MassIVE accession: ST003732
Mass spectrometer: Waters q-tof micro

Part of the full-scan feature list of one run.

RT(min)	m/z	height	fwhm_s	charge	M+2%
8.60	301.142	1.5e3	13	1	-
8.60	871.783	3.0e3	3	1	-
8.60	774.708	1.8e3	4	-	-
8.60	913.773	2.9e3	1	-	-
8.60	775.715	1.5e3	3	-	-
8.61	866.819	6.4e3	5	-	-
8.61	871.764	2.8e3	2	-	-
8.61	887.746	2.1e3	2	1	34
8.61	864.824	1.6e3	1	-	-
8.61	920.864	1.5e3	2	1	-
8.61	915.855	1.8e3	5	-	-
8.61	868.811	1.4e3	2	-	-
8.62	940.872	1.9e3	4	-	-
8.64	1005.826	4.0e3	6	-	-
8.64	941.887	1.4e3	3	-	-
8.64	963.837	9.5e3	4	1	-
8.64	979.811	8.0e3	3	1	37
8.64	999.906	3.0e3	5	1	-
8.65	984.897	8.8e3	6	1	45
8.65	989.851	3.9e3	6	1	-
8.65	975.893	1.6e3	3	-	-
8.66	960.888	7.5e3	5	1	-
8.66	973.892	6.0e3	4	1	-
8.66	1006.819	2.0e3	3	-	-
8.66	919.807	1.7e3	4	-	-
8.66	987.907	1.7e3	5	1	-
8.66	914.853	2.9e3	6	-	-
8.67	1032.852	1.6e3	4	-	-
8.67	934.874	1.1e4	4	-	-
8.67	1011.916	3.5e3	6	1	-
8.67	288.923	1.4e3	9	-	-
8.68	1015.861	1.6e3	8	1	-
8.68	949.881	2.3e3	3	-	-
8.69	935.877	3.5e3	4	-	-
8.69	1010.912	4.5e3	8	-	-
8.69	1034.906	1.6e3	3	1	-
8.69	947.878	8.5e3	3	1	-
8.69	1062.950	2.4e3	2	1	-
8.69	367.335	1.8e3	2	1	-
8.69	939.825	1.6e3	1	-	-
8.70	964.842	2.1e3	2	-	-
8.70	1057.852	1.5e3	1	-	-
8.70	1042.886	1.5e3	2	-	-
8.71	909.861	3.6e3	3	1	-
8.71	1062.941	1.8e3	8	-	-
8.71	921.861	7.4e3	2	1	-
8.71	1036.928	3.5e3	8	1	-
8.72	989.840	1.9e3	2	-	-
8.72	1012.925	1.8e3	4	1	-
8.72	130.159	1.3e3	4	-	-
8.72	909.878	1.7e3	2	-	-
8.72	1041.883	1.6e3	7	1	-
8.72	1058.851	1.4e3	2	-	-
8.74	326.382	1.6e3	1	-	-
8.74	948.895	1.6e3	3	-	-
8.74	972.901	2.4e3	5	-	-
8.74	1031.838	1.8e3	8	1	-
8.74	977.844	1.3e3	3	1	-
8.75	968.814	1.6e3	3	-	-
8.75	301.142	1.7e3	11	-	-
8.76	946.883	3.7e3	5	1	-
8.76	1058.876	1.5e3	3	-	-
8.76	1057.860	1.6e3	7	-	-
8.76	383.331	1.4e3	3	-	-
8.76	967.812	1.6e3	3	-	-
8.76	951.829	1.6e3	2	-	-
8.77	890.855	2.6e3	5	1	31
8.77	896.819	1.9e3	2	-	-
8.77	1037.924	1.8e3	5	-	-
8.77	912.792	1.9e3	2	-	-
8.77	887.789	1.6e3	2	1	-
8.77	951.847	1.5e3	3	-	-
8.77	921.891	1.4e3	3	-	-
8.77	1037.939	1.8e3	3	-	-
8.77	941.800	1.5e3	5	1	32
8.77	922.877	1.4e3	1	-	-
8.78	925.819	1.6e3	3	-	-
8.78	885.772	8.6e3	3	1	19
8.78	895.811	2.7e3	3	-	-
8.79	847.812	2.3e3	3	1	23
8.79	722.511	2.0e3	28	-	-
8.79	905.865	4.1e3	3	-	-
8.79	920.871	3.7e3	2	-	-
8.79	591.572	3.6e3	3	1	-
8.79	750.714	1.9e3	1	1	-
8.79	326.378	1.4e3	19	-	-
8.79	892.864	2.6e3	4	-	-
8.79	1015.871	1.4e3	3	1	-
8.81	894.852	2.4e3	5	-	-
8.81	1011.912	2.1e3	3	-	-
8.81	1032.868	1.3e3	2	-	-
8.81	565.557	1.1e4	3	1	10
8.81	859.755	9.3e3	2	1	30
8.81	821.796	4.2e3	2	-	-
8.81	776.731	3.1e3	2	1	18
8.82	879.850	4.6e3	3	1	34
8.83	1034.861	2.1e3	6	-	-
8.83	828.759	2.0e3	3	1	29
8.83	859.738	2.8e3	2	-	-
8.84	1007.842	6.5e3	4	1	-
8.84	1017.884	2.7e3	6	1	-
8.84	991.869	8.4e3	3	1	26
8.84	1117.988	1.8e3	2	-	-
8.84	1033.860	3.0e3	4	-	-
8.84	1027.938	2.4e3	4	1	39
8.84	875.713	1.9e3	3	1	-
8.85	1012.929	5.8e3	6	1	41
8.85	854.778	4.8e3	2	1	18
8.85	860.745	1.8e3	1	-	-
8.85	1111.921	1.4e3	2	-	-
8.85	981.828	1.1e4	4	1	34
8.85	1040.950	1.4e3	4	-	-
8.86	1001.922	4.2e3	4	1	-
8.86	1069.912	1.4e3	2	-	-
8.86	1090.977	4.5e3	4	1	31
8.86	1118.005	2.5e3	3	1	-
8.86	1014.946	2.0e3	3	-	-
8.86	1095.931	1.7e3	3	1	-
8.86	1143.010	1.5e3	7	1	-
8.86	963.905	2.2e3	4	-	-
8.87	1111.901	1.5e3	3	-	-
8.87	1038.945	3.3e3	8	1	-
8.87	1116.991	2.9e3	4	-	-
8.87	1092.999	1.5e3	1	-	-
8.88	1065.963	3.0e3	5	-	-
8.88	1086.891	1.4e3	5	-	-
8.88	1137.929	1.3e3	3	-	-
8.88	939.838	7.8e3	3	1	-
8.89	955.812	6.4e3	3	1	34
8.89	1064.961	3.9e3	5	-	-
8.89	975.909	3.1e3	8	1	25
8.89	1069.917	2.0e3	3	1	-
8.89	1033.863	2.4e3	3	-	-
8.89	664.457	2.4e3	15	-	-
8.89	937.908	1.4e3	1	-	-
8.90	1085.894	2.0e3	3	-	-
8.90	1066.977	1.4e3	4	-	-
8.91	1001.934	2.0e3	2	-	-
8.91	929.795	4.7e3	2	1	23
8.92	913.822	4.8e3	2	1	23
8.92	301.145	1.7e3	2	-	-
8.92	965.831	1.3e3	2	-	-
8.92	949.891	1.7e3	4	1	-
8.93	1059.869	1.7e3	5	-	-
8.93	982.814	1.5e3	1	-	-
8.93	1043.906	1.3e3	3	-	-
8.93	1000.925	1.9e3	4	-	-
8.93	301.141	1.5e3	2	-	-
8.94	979.865	1.9e3	2	-	-
8.94	986.902	1.3e3	1	-	-
8.95	974.913	3.1e3	4	-	-
8.95	664.458	2.5e3	23	-	-
8.95	995.839	1.6e3	4	-	-
8.96	301.144	1.8e3	4	-	-
8.98	892.870	3.4e3	3	1	-
8.98	913.805	2.5e3	3	-	-
8.98	722.512	2.1e3	3	-	-
8.98	898.827	1.9e3	3	-	-
8.99	948.894	2.5e3	3	1	-
8.99	186.222	1.8e3	26	-	-
8.99	326.379	1.4e3	20	-	-
8.99	953.852	1.5e3	3	-	-
9.00	897.825	2.5e3	3	-	-
9.00	721.500	2.9e3	1	1	28
9.01	922.886	2.2e3	3	1	-
9.01	1094.017	1.6e3	1	-	-
9.01	866.854	5.4e3	2	1	17
9.01	1055.972	2.0e3	2	1	23
9.01	907.878	1.9e3	2	1	51
9.01	778.744	1.6e3	3	1	-
9.02	871.807	4.8e3	2	1	-
9.02	1020.901	4.8e3	3	1	-
9.02	1035.871	3.6e3	4	1	39
9.02	593.589	2.9e3	2	1	-
9.02	773.663	1.4e3	3	1	-
9.02	752.728	3.0e3	2	-	-
9.02	1045.903	1.8e3	1	-	-
9.02	995.907	1.8e3	2	-	-
9.02	757.687	1.6e3	2	-	-
9.02	960.826	1.5e3	5	1	-
9.02	1012.920	1.4e3	2	1	-
9.02	565.559	1.4e3	2	-	-
9.02	849.825	1.4e3	3	1	-
9.03	862.751	2.7e3	2	1	-
9.03	1045.931	2.0e3	2	1	-
9.03	1149.976	1.8e3	4	-	-
9.03	1119.007	9.2e3	3	1	36
9.03	1040.959	5.4e3	4	1	40
9.03	1019.898	5.4e3	4	-	-
9.03	877.723	4.1e3	3	-	-
9.03	1145.022	4.4e3	3	1	42
9.03	1097.946	3.4e3	4	1	35
9.03	878.713	2.2e3	3	-	-
9.03	753.730	1.9e3	2	-	-
9.03	1061.888	1.5e3	4	-	-
9.04	993.883	1.1e4	4	1	-
9.04	1092.992	8.9e3	3	1	31
9.04	1010.861	5.0e3	3	-	-
9.04	1113.919	2.7e3	4	1	-
9.04	908.846	2.3e3	2	-	-
